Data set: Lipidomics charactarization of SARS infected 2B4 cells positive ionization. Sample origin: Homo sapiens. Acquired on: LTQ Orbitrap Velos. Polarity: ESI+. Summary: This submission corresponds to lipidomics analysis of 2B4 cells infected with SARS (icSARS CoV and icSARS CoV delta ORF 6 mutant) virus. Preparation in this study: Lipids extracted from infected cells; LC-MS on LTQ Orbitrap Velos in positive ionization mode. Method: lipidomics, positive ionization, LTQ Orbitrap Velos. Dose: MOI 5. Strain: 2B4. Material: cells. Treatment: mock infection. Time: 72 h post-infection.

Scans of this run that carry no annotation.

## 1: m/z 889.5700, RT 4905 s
m/e, Intensity
629.6267, 100
758.5816, 75
283.0038, 41
804.7415, 32
505.2646, 29
607.6153, 24
628.4692, 18
772.6548, 15
871.6371, 15
617.6840, 15
630.4976, 12
285.0027, 12
774.7692, 11
627.5882, 11
604.6735, 10
785.7130, 9
589.6161, 9
872.8536, 9

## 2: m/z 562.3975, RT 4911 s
m/e, Intensity
544.5735, 100
545.5464, 79
526.8895, 31
419.3442, 25
547.3214, 23
480.8579, 20
264.2091, 19
518.6664, 17
236.1360, 17
312.1920, 16
449.2944, 16
475.2545, 16
326.9140, 15
311.1470, 14
241.1386, 14
308.3341, 14
280.2089, 13
279.2458, 13

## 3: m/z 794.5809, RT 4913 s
m/e, Intensity
523.5175, 100
184.0599, 99
653.5474, 91
735.6428, 77
521.4676, 46
549.6098, 45
495.4940, 24
777.6951, 23
457.2939, 22
535.6254, 18
736.6066, 17
776.4820, 16
537.4220, 15
459.2804, 14
614.6978, 13
577.5112, 9
611.5485, 9
509.5992, 8

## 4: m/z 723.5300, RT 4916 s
m/e, Intensity
599.5992, 100
706.5567, 14
664.5232, 10
625.6229, 9
705.6012, 8
597.2812, 7
364.2898, 6
184.0738, 6
359.3286, 4
380.2610, 4
582.5364, 4
365.2656, 4
488.2263, 3
203.2610, 3
173.0969, 3
693.1068, 3
665.9244, 3
357.7313, 3

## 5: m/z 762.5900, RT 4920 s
m/e, Intensity
184.0291, 100
577.5833, 25
185.0268, 24
185.9855, 10
621.6283, 5
744.6818, 4
720.5351, 3
719.4831, 3
378.2205, 3
745.4583, 2

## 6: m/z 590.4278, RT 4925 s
m/e, Intensity
573.4797, 100
572.5471, 11
308.3530, 5
571.5401, 4
531.4355, 4
354.3788, 4
265.3141, 4
535.4489, 3
516.4590, 3
133.1440, 3
503.2210, 3
296.2133, 3
465.1754, 3
575.4081, 3
530.6346, 3
560.1614, 3
333.4088, 3
471.2085, 3

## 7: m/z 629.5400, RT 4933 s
m/e, Intensity
341.2609, 100
342.2504, 41
345.2196, 22
343.2756, 20
289.2065, 9
271.2389, 9
555.4653, 6
611.6141, 5
267.3213, 5
395.2607, 4
175.1703, 3
573.5491, 3
189.1250, 3
173.0720, 3
612.5596, 3
205.1461, 3
270.3173, 3
163.1311, 2

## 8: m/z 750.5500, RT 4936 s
m/e, Intensity
364.2368, 100
390.2824, 61
387.3119, 29
732.6370, 29
609.6149, 19
392.3416, 18
361.2752, 15
626.5906, 13
365.2724, 10
750.5532, 7
184.2318, 5
359.3425, 5
707.6151, 5
733.6304, 4
366.3986, 3
386.3169, 3
185.0589, 3
391.3701, 2

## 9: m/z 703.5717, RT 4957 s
m/e, Intensity
184.0041, 100
685.6066, 18
364.2466, 14
365.3223, 8
605.5895, 3
703.5801, 3
339.3030, 2
686.4713, 2

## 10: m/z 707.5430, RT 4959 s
m/e, Intensity
183.9964, 100
185.0629, 32
581.4181, 12
583.4450, 8
689.9890, 7
580.4847, 6
186.1159, 6
561.5310, 5
592.5414, 5
566.6193, 3
454.2565, 3
187.9745, 3
591.7586, 3
616.2863, 3
497.3671, 3
571.3281, 3
474.4080, 2
399.3907, 2

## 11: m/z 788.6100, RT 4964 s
m/e, Intensity
183.9937, 100
603.5479, 30
185.0003, 7
647.6652, 6
745.5709, 6
771.6149, 5
729.6171, 4
770.8509, 4

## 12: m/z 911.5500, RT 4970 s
m/e, Intensity
651.5903, 100
282.9911, 27
629.5751, 13
650.6804, 6
627.5029, 5
649.5561, 5
669.6517, 3
893.6653, 3
284.0163, 3
341.3382, 2
652.7365, 2
287.0510, 2

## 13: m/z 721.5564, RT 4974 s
m/e, Intensity
184.0408, 100
595.3394, 56
606.5267, 44
661.5943, 26
597.4704, 17
184.9680, 16
704.6133, 13
596.4809, 8
580.4901, 7
703.5593, 7
710.2692, 5
679.6292, 4
650.5760, 4
686.3598, 4
662.2825, 3
575.6745, 3
451.4634, 3
185.9375, 3

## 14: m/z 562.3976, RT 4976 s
m/e, Intensity
544.4454, 100
279.3097, 36
494.5372, 33
554.1899, 31
504.2621, 25
266.2520, 23
512.4333, 22
545.5612, 22
220.2273, 20
343.9272, 19
245.2660, 18
255.2515, 18
281.2566, 17
439.3592, 17
460.1659, 15
436.3569, 15
532.6144, 14
430.5079, 14

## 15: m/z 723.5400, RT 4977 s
m/e, Intensity
599.5757, 100
706.1930, 22
664.6065, 12
364.2785, 12
663.5243, 11
365.3017, 10
597.5301, 9
502.4319, 7
603.5942, 6
600.3719, 6
249.2658, 6
625.6805, 5
577.5999, 5
695.9284, 4
595.6163, 4
359.4163, 4
633.4410, 4
605.6824, 4

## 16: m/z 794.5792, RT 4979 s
m/e, Intensity
184.0064, 100
735.6297, 77
653.6082, 74
523.5814, 70
521.5524, 41
549.5662, 38
777.6483, 28
459.2967, 22
457.2917, 21
551.7430, 20
535.5593, 17
495.5027, 16
614.7819, 14
537.5740, 13
776.5454, 10
734.4990, 8
522.5510, 7
463.1653, 7

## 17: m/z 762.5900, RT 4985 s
m/e, Intensity
183.9744, 100
185.0598, 24
577.5897, 21
186.0486, 9
719.5138, 7
745.5704, 4
621.6371, 4
378.3600, 3
506.5336, 3
727.5387, 3

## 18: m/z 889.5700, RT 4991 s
m/e, Intensity
629.6306, 100
758.6676, 62
628.7863, 45
607.7267, 27
505.2985, 25
627.6337, 24
872.9174, 23
283.0297, 22
772.5402, 19
590.6605, 18
804.6851, 17
617.6391, 17
589.6386, 15
284.0010, 14
604.6372, 13
606.5244, 11
632.7172, 11
630.5344, 10

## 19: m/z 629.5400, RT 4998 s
m/e, Intensity
341.3520, 100
342.2788, 37
345.2588, 31
343.2552, 27
271.2477, 13
267.3201, 8
555.6163, 6
289.3040, 6
611.8966, 3
346.3009, 3
327.2900, 3
175.1799, 3
269.2420, 3
211.1900, 3
573.5334, 3
203.1248, 2
612.6203, 2
273.2455, 2

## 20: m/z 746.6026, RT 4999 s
m/e, Intensity
184.0123, 100
605.5702, 76
703.4648, 14
704.4802, 3
729.5873, 3
185.0357, 2

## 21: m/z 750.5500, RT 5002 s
m/e, Intensity
364.2686, 100
390.3348, 61
732.5668, 44
387.2573, 40
609.5825, 18
392.3668, 14
707.5707, 12
361.3893, 10
626.7941, 9
266.3012, 7
184.0988, 6
365.4457, 6
750.5591, 4
366.3087, 4
663.5811, 4
479.4391, 4
340.3678, 3
507.6761, 3

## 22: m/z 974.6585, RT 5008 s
m/e, Intensity
843.4899, 100
627.6103, 59
878.6938, 54
703.4556, 51
701.9725, 44
844.2559, 42
716.5255, 40
789.3669, 36
946.8500, 34
710.4793, 32
677.9489, 30
687.6799, 25
576.6444, 23
655.7534, 21
729.7763, 21
956.5917, 17
332.0148, 16
302.9058, 16

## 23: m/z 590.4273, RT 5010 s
m/e, Intensity
573.4858, 100
572.4954, 17
531.3243, 8
560.4253, 6
549.2492, 5
251.2895, 4
545.1251, 3
476.8844, 3
307.3206, 3
427.4139, 3
316.2190, 3
582.7534, 3
530.3428, 2
265.3065, 2
454.1537, 2
217.9905, 2
513.2906, 2
327.2715, 2

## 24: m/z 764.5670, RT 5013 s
m/e, Intensity
623.5705, 100
184.1171, 33
579.5880, 18
746.7314, 16
378.3346, 14
521.4617, 13
575.6431, 13
185.1253, 12
721.4976, 12
465.4220, 9
493.5652, 9
463.2377, 8
591.9185, 8
663.8382, 7
640.6361, 7
584.6047, 6
577.4252, 6
641.6420, 6

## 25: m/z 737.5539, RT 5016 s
m/e, Intensity
263.2584, 100
719.8414, 30
613.7032, 30
475.4223, 25
591.5516, 22
719.0080, 22
677.4031, 22
625.5859, 21
601.4672, 19
663.4937, 17
182.1849, 14
687.6038, 13
401.1827, 13
664.5985, 12
638.4258, 12
519.3192, 11
185.0714, 11
378.2870, 10

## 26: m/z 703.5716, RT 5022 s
m/e, Intensity
184.0346, 100
685.5661, 13
365.2885, 11
364.2901, 10
339.3996, 3
463.3091, 2
340.3545, 2

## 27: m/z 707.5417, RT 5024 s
m/e, Intensity
184.0322, 100
185.0258, 18
583.5361, 10
581.3923, 9
580.2547, 8
561.6149, 8
690.4381, 7
341.3971, 4
451.3433, 4
629.3445, 4
357.4166, 4
497.4325, 3
392.4456, 3
523.4038, 3
592.4304, 3
266.3198, 3
665.4695, 3
513.6014, 3

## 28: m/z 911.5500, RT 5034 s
m/e, Intensity
651.5895, 100
282.9606, 37
629.6664, 18
650.5790, 10
627.5446, 6
649.7318, 6
669.6511, 6
652.9459, 3
810.6759, 3
894.0388, 2
284.0133, 2
655.8060, 2

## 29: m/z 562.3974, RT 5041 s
m/e, Intensity
544.4467, 100
545.3824, 66
527.2147, 28
459.2009, 25
292.2419, 24
279.3229, 19
300.1399, 19
153.0150, 15
428.3099, 15
251.2125, 14
221.2237, 14
123.1623, 14
290.2493, 14
478.3363, 13
177.1014, 12
307.3308, 12
502.4853, 12
353.3679, 11

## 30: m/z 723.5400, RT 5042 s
m/e, Intensity
599.5989, 100
625.6094, 20
597.4253, 17
706.5697, 17
664.5715, 15
364.2599, 15
705.6782, 13
577.5195, 11
365.3181, 9
519.2747, 6
715.5253, 6
663.6039, 5
184.0609, 5
600.6998, 5
596.3812, 4
405.1978, 4
347.4163, 4
363.3296, 4

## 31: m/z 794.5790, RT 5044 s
m/e, Intensity
184.0058, 100
523.4914, 92
653.6335, 82
735.6105, 59
549.5901, 53
777.7294, 29
459.2926, 22
521.4766, 22
495.4901, 16
537.5994, 15
509.5553, 14
535.5586, 12
437.3560, 12
457.2971, 12
736.5649, 10
551.6943, 10
614.7306, 10
776.7284, 7

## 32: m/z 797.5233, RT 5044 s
m/e, Intensity
459.2441, 100
184.0719, 67
339.2864, 60
441.2340, 19
120.9652, 15
195.0012, 13
797.5201, 10
185.0754, 7
361.2671, 7
524.4666, 4
246.0162, 3
312.9208, 3
495.2616, 3
209.0388, 3
481.5212, 3
177.1701, 3
350.9948, 2
454.8291, 2

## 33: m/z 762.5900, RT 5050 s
m/e, Intensity
184.0139, 100
577.5313, 27
185.0158, 26
186.0205, 10
378.3239, 7
762.5809, 6
728.8665, 5
744.6849, 3
621.6243, 2

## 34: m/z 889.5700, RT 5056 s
m/e, Intensity
629.5862, 100
758.6491, 77
283.1509, 26
871.6102, 24
590.7177, 21
505.1901, 18
284.1277, 17
872.5362, 17
772.7672, 16
285.1664, 16
603.7107, 15
589.6126, 15
606.6203, 14
604.7839, 13
607.7374, 13
628.5952, 12
630.4527, 11
592.7042, 11

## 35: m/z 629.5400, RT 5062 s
m/e, Intensity
341.2824, 100
342.2699, 38
345.2552, 21
343.2776, 20
271.1847, 9
289.1838, 6
555.5642, 5
267.2975, 5
611.5918, 4
163.0672, 4
175.0600, 3
201.1627, 3
189.1468, 2
299.3067, 2
270.1939, 2
203.1815, 2
187.1649, 2
346.3235, 2

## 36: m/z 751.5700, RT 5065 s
m/e, Intensity
627.6695, 100
365.3454, 98
364.3576, 96
733.5679, 86
610.5493, 85
388.3535, 57
391.3068, 56
387.3718, 34
277.1926, 25
390.3040, 23
708.5817, 17
608.8890, 17
361.4098, 14
653.7070, 12
721.6688, 12
661.6079, 12
484.3674, 11
362.3846, 10

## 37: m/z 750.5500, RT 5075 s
m/e, Intensity
364.2268, 100
390.2865, 74
387.3452, 48
732.5517, 32
609.6512, 28
392.3242, 23
361.3503, 20
365.3876, 9
366.2711, 8
184.1558, 7
707.6154, 6
386.3559, 6
733.3498, 4
626.6832, 4
185.1003, 4
627.5876, 3
607.7233, 3
359.2686, 3

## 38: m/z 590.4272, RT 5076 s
m/e, Intensity
573.4658, 100
572.6542, 14
530.2156, 5
265.2854, 4
582.0616, 4
529.3110, 4
555.4554, 3
218.9977, 3
191.1831, 3
235.2943, 3
256.3126, 3
351.7730, 3
353.2641, 3
534.2607, 3
262.3127, 3
208.2538, 3
308.1947, 3
279.2812, 2

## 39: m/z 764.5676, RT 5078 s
m/e, Intensity
623.5582, 100
746.5614, 35
705.7237, 27
378.4298, 26
184.0859, 24
507.4174, 23
729.4597, 18
521.4753, 17
624.6650, 14
519.7108, 14
579.6249, 13
465.4631, 13
186.1109, 13
592.0598, 12
404.2836, 11
554.7087, 11
493.5314, 11
642.7055, 11

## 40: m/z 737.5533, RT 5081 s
m/e, Intensity
263.2502, 100
601.6722, 23
475.2273, 18
719.4000, 14
613.6061, 12
639.5386, 11
612.4937, 8
625.6487, 8
163.1574, 7
720.6096, 7
663.5581, 7
691.9476, 7
575.3318, 6
703.1011, 6
484.3732, 5
321.3227, 5
367.4014, 5
538.0903, 5

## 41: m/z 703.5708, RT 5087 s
m/e, Intensity
183.9965, 100
685.6623, 22
365.2598, 11
364.2372, 11
339.3590, 3
686.7125, 3
184.8667, 2

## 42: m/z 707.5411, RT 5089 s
m/e, Intensity
184.0909, 100
561.6022, 21
185.1109, 15
595.4672, 9
647.4247, 9
689.5090, 7
583.7766, 6
529.9182, 6
551.4826, 6
409.3553, 6
254.7440, 5
377.0967, 5
690.5522, 4
581.5135, 4
151.1521, 4
479.3489, 4
421.6503, 4
504.0726, 3

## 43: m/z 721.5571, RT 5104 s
m/e, Intensity
184.0220, 100
595.4180, 49
606.3977, 39
704.4386, 32
661.4581, 17
597.5858, 13
580.5972, 13
596.3960, 9
185.0882, 8
469.3331, 7
643.4412, 4
578.6686, 4
465.2476, 3
373.9954, 3
623.8856, 3
703.5652, 3
679.4576, 2
492.5646, 2

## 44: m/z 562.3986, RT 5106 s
m/e, Intensity
545.3531, 100
544.5228, 61
518.6808, 46
526.5555, 35
426.3368, 34
237.2044, 28
228.2573, 27
532.4329, 26
280.2821, 25
419.3209, 24
308.2595, 24
539.9867, 23
326.2623, 22
139.1470, 20
278.3266, 19
165.1975, 19
464.8228, 18
255.2028, 18

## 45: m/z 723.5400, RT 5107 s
m/e, Intensity
599.5514, 100
706.6070, 16
625.5541, 16
608.5062, 10
364.3669, 9
519.9885, 5
597.3532, 5
365.2572, 4
714.1820, 4
360.3322, 4
663.5561, 4
664.6347, 4
185.1552, 4
309.2705, 3
614.6209, 3
681.6760, 3
173.1517, 3
233.1588, 2

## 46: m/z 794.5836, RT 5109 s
m/e, Intensity
735.6437, 100
523.6134, 84
184.0559, 70
653.7236, 65
777.7053, 28
521.4907, 27
457.2722, 19
495.5681, 19
549.4457, 17
459.3835, 16
776.6068, 16
264.3319, 10
535.5698, 10
463.4116, 8
551.7115, 7
493.5161, 6
652.7909, 5
645.9627, 5

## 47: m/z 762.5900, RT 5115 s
m/e, Intensity
184.0248, 100
185.0350, 29
577.5826, 28
186.0504, 9
745.2246, 5
378.2982, 4
621.6272, 4
497.8827, 4
506.4153, 3
744.4065, 3
476.6562, 2
294.2681, 2
578.5421, 2
720.5768, 2
609.6075, 2

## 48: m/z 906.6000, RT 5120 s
m/e, Intensity
605.6755, 100
821.7107, 62
607.5765, 54
646.5629, 49
889.8164, 25
606.6480, 22
633.6337, 22
888.7148, 21
579.7175, 18
608.3438, 16
848.6295, 11
283.2032, 11
604.6162, 10
286.9901, 10
624.5280, 9
609.8263, 9
860.7114, 8
845.9164, 8

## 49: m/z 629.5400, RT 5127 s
m/e, Intensity
341.2953, 100
342.3099, 33
343.3070, 24
345.3246, 23
271.2194, 11
289.3105, 5
267.2669, 5
612.5729, 4
203.2003, 3
555.6206, 3
175.0654, 3
145.0280, 3
573.5864, 2
339.3730, 2
225.1359, 2
611.4230, 2
201.0631, 2
327.2512, 2

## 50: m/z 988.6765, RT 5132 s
m/e, Intensity
689.7098, 100
972.1911, 59
970.8206, 58
655.4570, 44
687.7642, 30
928.3174, 29
857.6389, 28
744.0977, 26
715.6166, 21
664.2032, 21
688.8356, 17
604.6049, 15
852.6409, 15
631.8016, 15
836.6174, 14
602.7579, 14
809.6014, 13
720.5499, 13

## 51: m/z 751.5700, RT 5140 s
m/e, Intensity
391.2775, 100
365.3530, 89
364.1957, 88
733.6457, 66
390.3140, 66
387.4129, 44
388.3924, 44
610.6165, 42
627.5696, 40
392.2782, 31
361.3632, 29
360.2292, 21
367.3831, 20
693.2280, 20
362.3948, 18
734.7002, 16
494.4363, 15
393.4047, 13

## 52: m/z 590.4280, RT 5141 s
m/e, Intensity
573.4142, 100
572.5024, 25
477.4846, 5
516.5402, 5
530.4470, 5
308.0095, 4
559.5143, 4
290.2617, 4
529.7082, 3
534.5686, 3
556.5853, 3
264.2638, 3
317.2667, 3
469.4892, 3
495.4644, 3
238.2672, 3
425.0270, 2
467.2776, 2

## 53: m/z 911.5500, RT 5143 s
m/e, Intensity
651.5990, 100
283.0885, 23
629.7355, 17
650.7214, 13
649.6458, 6
669.6746, 5
627.5814, 3
668.6428, 2
893.4223, 2

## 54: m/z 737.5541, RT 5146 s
m/e, Intensity
263.2470, 100
719.0204, 35
663.5123, 35
720.0108, 29
601.6969, 28
677.4495, 23
721.5359, 19
475.3289, 17
519.3482, 14
661.4528, 13
596.3710, 13
285.1420, 12
591.7952, 12
678.2379, 10
437.4263, 10
701.3444, 10
527.3702, 10
303.1921, 9

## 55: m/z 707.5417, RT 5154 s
m/e, Intensity
183.9850, 100
185.0670, 28
268.3281, 6
580.3734, 6
663.7089, 5
465.4915, 5
592.4288, 5
689.6791, 4
581.7837, 4
565.4922, 4
381.2497, 3
469.0276, 3
645.1149, 3
441.4290, 3
320.3448, 3
571.2740, 3
636.5417, 3
583.7144, 2

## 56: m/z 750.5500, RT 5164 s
m/e, Intensity
364.2210, 100
390.2689, 93
732.5723, 47
387.3286, 44
392.3592, 25
609.6282, 22
361.3297, 17
626.6962, 16
365.3409, 10
359.3698, 8
184.1013, 6
509.9941, 6
627.6594, 6
733.5153, 5
366.3899, 4
493.5688, 4
729.2842, 3
723.0136, 3

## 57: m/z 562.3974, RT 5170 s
m/e, Intensity
544.6810, 100
545.5854, 23
503.5814, 20
238.1003, 18
325.3492, 17
284.0117, 15
279.3021, 13
225.0195, 12
469.2974, 12
439.3569, 12
247.2651, 11
475.2332, 11
506.1835, 10
425.8586, 9
463.3972, 8
343.3294, 8
526.5331, 8
221.1589, 7

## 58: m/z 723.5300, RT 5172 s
m/e, Intensity
599.5999, 100
577.6288, 16
360.2694, 14
706.6102, 11
365.4178, 10
598.1697, 9
664.5494, 9
608.5330, 8
249.2156, 8
663.4438, 8
625.5580, 7
705.6749, 7
175.1400, 6
668.0307, 5
364.3021, 4
596.4827, 4
626.1700, 3
233.1694, 3

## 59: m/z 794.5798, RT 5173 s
m/e, Intensity
653.5839, 100
184.0141, 86
523.5211, 79
735.5500, 65
521.5347, 53
549.5458, 50
457.2859, 25
459.2674, 20
535.5251, 18
495.4752, 18
509.5826, 16
777.6913, 15
537.5204, 13
614.7963, 11
776.7665, 11
654.7322, 9
551.4648, 8
577.6327, 7

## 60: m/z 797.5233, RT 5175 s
m/e, Intensity
459.2638, 100
779.5518, 20
663.5578, 12
524.5408, 9
552.5835, 7
460.3765, 7
738.6009, 6
441.2875, 5
523.4742, 4
538.6138, 4
184.0594, 3
780.5745, 3
339.4026, 3
551.6910, 3
656.7116, 3
737.5720, 2
625.5959, 2

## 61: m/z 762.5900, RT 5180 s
m/e, Intensity
183.9915, 100
577.6150, 37
184.9796, 30
186.0753, 13
621.4923, 5
744.6105, 4
727.5172, 4
385.3204, 3
508.5767, 2

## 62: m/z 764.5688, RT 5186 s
m/e, Intensity
623.5823, 100
184.0745, 21
521.8147, 21
746.6456, 19
378.3449, 15
705.6526, 15
493.4238, 10
605.6771, 10
685.9435, 8
503.2681, 6
747.4659, 6
535.5861, 6
424.3600, 6
163.9698, 6
392.3492, 5
579.7108, 5
629.7835, 5
562.6104, 5

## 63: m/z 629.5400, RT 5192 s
m/e, Intensity
341.2599, 100
342.3055, 42
345.2369, 33
343.2978, 30
271.2676, 11
289.3123, 9
309.2836, 5
344.3898, 5
187.1889, 5
555.6332, 4
203.1774, 4
163.1916, 4
612.4230, 4
205.1913, 4
247.2823, 3
269.2759, 3
611.7279, 3
305.2388, 3

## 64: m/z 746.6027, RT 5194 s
m/e, Intensity
184.0105, 100
605.5812, 80
703.5283, 11
729.4893, 5
704.6302, 3

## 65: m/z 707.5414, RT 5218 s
m/e, Intensity
184.0823, 100
185.1031, 16
689.0240, 8
689.7935, 8
592.5518, 7
583.4922, 6
581.3762, 5
561.6654, 4
624.6585, 4
690.6215, 3
620.4826, 3
186.1085, 3
672.9379, 2
567.5051, 2
433.5242, 2
580.4147, 2

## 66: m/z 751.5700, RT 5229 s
m/e, Intensity
364.3370, 100
733.4964, 64
365.2982, 56
388.3532, 54
391.3538, 43
627.6976, 33
277.2902, 26
734.4642, 22
610.6361, 22
390.4738, 20
392.3843, 14
463.4940, 14
531.0161, 14
709.7507, 12
657.5864, 11
266.2986, 11
173.1952, 11
393.3275, 10

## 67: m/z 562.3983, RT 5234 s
m/e, Intensity
544.7727, 100
554.2770, 28
545.5741, 23
278.3111, 18
279.1809, 16
256.0775, 16
280.3471, 12
518.3664, 12
155.0805, 12
472.0842, 11
546.4820, 10
307.3282, 10
398.0963, 9
340.3190, 9
353.0684, 8
503.4272, 8
377.3502, 7
451.4166, 7

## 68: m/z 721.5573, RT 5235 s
m/e, Intensity
184.0387, 100
595.4099, 60
606.4368, 53
704.6804, 10
597.5055, 10
661.5366, 10
703.6683, 7
596.3999, 6
185.0041, 6
592.2518, 6
634.5170, 5
581.4541, 5
350.1964, 5
461.3100, 4
338.3267, 3
623.5955, 3
476.4779, 3
302.1794, 3

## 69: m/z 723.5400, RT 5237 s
m/e, Intensity
599.5118, 100
706.6023, 17
664.4251, 15
364.3270, 14
365.2838, 12
667.5804, 12
705.4963, 11
625.4308, 11
577.6269, 9
184.0073, 9
608.4736, 9
600.4006, 7
663.4412, 6
597.3981, 5
249.2430, 5
681.6616, 4
715.1242, 4
703.1393, 4

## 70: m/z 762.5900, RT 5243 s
m/e, Intensity
184.0272, 100
577.5204, 38
185.0274, 23
744.8240, 7
186.0779, 6
621.7220, 5
753.1835, 4
719.6552, 4
639.5170, 3
378.2110, 3
465.3682, 2
617.6130, 2
593.6448, 2
497.3340, 2

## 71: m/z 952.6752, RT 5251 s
m/e, Intensity
867.6479, 100
607.6381, 77
935.9973, 46
653.6480, 36
917.8527, 33
605.6497, 30
934.9263, 24
425.2187, 23
693.7676, 22
816.6085, 22
692.6619, 21
651.5610, 20
893.8635, 19
819.6079, 17
854.4584, 16
667.7829, 16
938.0305, 15
606.7958, 15

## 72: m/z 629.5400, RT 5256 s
m/e, Intensity
341.2561, 100
342.2976, 33
345.2671, 24
343.3001, 23
271.2592, 10
289.2057, 6
346.2960, 5
612.5996, 5
611.7181, 4
270.3028, 4
327.3012, 4
203.1893, 3
339.3742, 3
555.7725, 3
187.1554, 3
173.1593, 2
267.2670, 2
205.2071, 2

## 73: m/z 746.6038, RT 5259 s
m/e, Intensity
184.0110, 100
605.6578, 57
703.5676, 13
746.5997, 6
728.8474, 4
729.5784, 4
604.8903, 2
704.5994, 2

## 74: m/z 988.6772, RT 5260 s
m/e, Intensity
903.5728, 100
689.8828, 57
715.9221, 34
661.9459, 30
637.6965, 26
970.7094, 21
971.9346, 21
496.2311, 19
684.6934, 18
605.5049, 17
908.0905, 16
655.6511, 15
428.1550, 14
784.8613, 14
899.7485, 13
866.5235, 12
344.9892, 12
943.4378, 11
